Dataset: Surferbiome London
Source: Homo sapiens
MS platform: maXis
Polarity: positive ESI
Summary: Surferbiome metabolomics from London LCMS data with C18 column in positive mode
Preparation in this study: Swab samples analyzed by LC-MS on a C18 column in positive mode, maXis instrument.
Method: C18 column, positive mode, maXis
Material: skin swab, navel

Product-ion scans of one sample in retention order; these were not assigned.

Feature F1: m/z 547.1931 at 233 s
dominant (above 50% of base peak): m/z 337.1036
major (20-50%): m/z 338.1075
minor (5-20%): m/z 143.1043 / 155.0984 / 159.1130 / 167.0709 / 168.1132 / 169.1224 / 192.1319 / 210.9757 / 233.0803 / 235.1231 / 243.1745 / 265.1417 / 335.1839 / 339.1168 / 347.1492 / 381.1933 / 390.0699 / 482.3044 / 510.2532 / 544.3226

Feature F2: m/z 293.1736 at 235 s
dominant (above 50% of base peak): m/z 97.0656 / 111.0829 / 123.0804 / 125.1008 / 127.1121 / 138.0903 / 143.0679 / 147.1168 / 149.1351 / 163.1212 / 169.0968 / 177.0462 / 179.1074 / 199.1468 / 217.1590 / 238.1759 / 239.1771 / 259.1737 / 265.1213 / 275.1510 / 275.2068 / 293.1744

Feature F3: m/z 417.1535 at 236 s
dominant (above 50% of base peak): m/z 99.0537 / 143.0952 / 167.0692 / 181.0521 / 191.0714 / 213.1115 / 235.0944 / 342.1418 / 399.1593 / 399.1996 / 400.1910 / 401.1691 / 415.2655
major (20-50%): m/z 107.0864 / 157.0886 / 172.0799 / 245.1183 / 248.0895 / 265.1085 / 397.2584 / 415.2364 / 417.1521

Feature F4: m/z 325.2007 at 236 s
dominant (above 50% of base peak): m/z 95.0491 / 99.0794 / 125.0985 / 127.0740 / 137.0923 / 141.0882 / 149.0617 / 213.1266 / 227.2149 / 231.1390 / 251.1278 / 308.1309 / 309.2074 / 323.2284 / 325.1971
major (20-50%): m/z 81.0677 / 93.0711 / 152.9038 / 154.0884 / 177.1256 / 197.1601 / 202.0721

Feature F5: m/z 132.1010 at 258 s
dominant (above 50% of base peak): m/z 86.0947 / 132.1019
minor (5-20%): m/z 75.0430 / 87.0976 / 114.0544

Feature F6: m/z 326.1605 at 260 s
dominant (above 50% of base peak): m/z 139.0753 / 141.0892 / 147.1154 / 149.0606 / 155.1048 / 167.0683 / 273.1803 / 293.2114 / 309.1975
major (20-50%): m/z 97.0635 / 123.0798 / 133.0676 / 153.1151 / 154.0886 / 171.1188 / 185.1185 / 209.0484 / 274.1327 / 291.1961 / 295.1365 / 306.2039 / 317.7300

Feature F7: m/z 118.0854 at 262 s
dominant (above 50% of base peak): m/z 118.0834
major (20-50%): m/z 89.0290
minor (5-20%): m/z 100.1009
trace (below 5%): m/z 114.8753

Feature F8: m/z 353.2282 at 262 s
dominant (above 50% of base peak): m/z 235.1302 / 353.2295
major (20-50%): m/z 97.0654 / 105.0334 / 107.0842 / 127.0804 / 155.1089 / 163.0866 / 165.0880 / 175.1116 / 181.1212 / 207.0842 / 210.1505 / 245.1934 / 263.1694 / 265.1467 / 270.1091 / 271.2112 / 331.1307 / 336.0684 / 351.1711 / 351.2160

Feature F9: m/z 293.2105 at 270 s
dominant (above 50% of base peak): m/z 121.1021 / 277.2186 / 293.2130
major (20-50%): m/z 96.0478 / 107.0851 / 125.0591 / 147.1142 / 153.1273 / 161.0950 / 177.1292 / 180.0555 / 189.1411 / 191.1044 / 194.0821 / 206.0044 / 219.1140 / 235.1251 / 247.1888 / 257.2025 / 275.1627 / 275.2065 / 276.1638

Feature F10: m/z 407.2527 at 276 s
dominant (above 50% of base peak): m/z 139.0502 / 309.2086 / 407.2504
major (20-50%): m/z 145.1011 / 155.1041 / 159.1205 / 169.1156 / 187.1118 / 189.1093 / 193.1251 / 196.1034 / 229.1244 / 233.0736 / 248.1721 / 251.2252 / 285.1887 / 318.2477 / 353.2274 / 371.2076 / 371.2467 / 387.2392 / 405.2285

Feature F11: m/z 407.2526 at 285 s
dominant (above 50% of base peak): m/z 407.2520
major (20-50%): m/z 405.2608
minor (5-20%): m/z 107.0493 / 113.0568 / 115.0374 / 130.1238 / 139.0508 / 150.0973 / 155.1076 / 165.0872 / 196.0590 / 209.1205 / 228.1266 / 231.1812 / 235.1270 / 283.2032 / 295.1743 / 363.3109 / 371.2256 / 373.1922 / 377.6776 / 405.2302

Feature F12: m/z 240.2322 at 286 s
dominant (above 50% of base peak): m/z 163.0732 / 240.2301
major (20-50%): m/z 105.0340 / 197.1292 / 222.1859
minor (5-20%): m/z 85.0641 / 91.0569 / 97.0968 / 101.0220 / 106.0316 / 111.0409 / 133.0310 / 139.1012 / 144.0753 / 149.0228 / 155.0447 / 164.0769 / 175.1390 / 195.1249 / 218.9671 / 222.1169 / 223.1134
